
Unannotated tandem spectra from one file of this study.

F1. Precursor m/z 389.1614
65.049 = 0.03
93.036 = 0.07
121.029 = 0.52
177.059 = 0.03
191.110 = 0.06
203.104 = 0.03
219.110 = 0.08
227.097 = 0.03
229.089 = 0.08
245.120 = 0.26
271.098 = 0.08
283.102 = 0.04
297.150 = 0.68
339.161 = 1.00
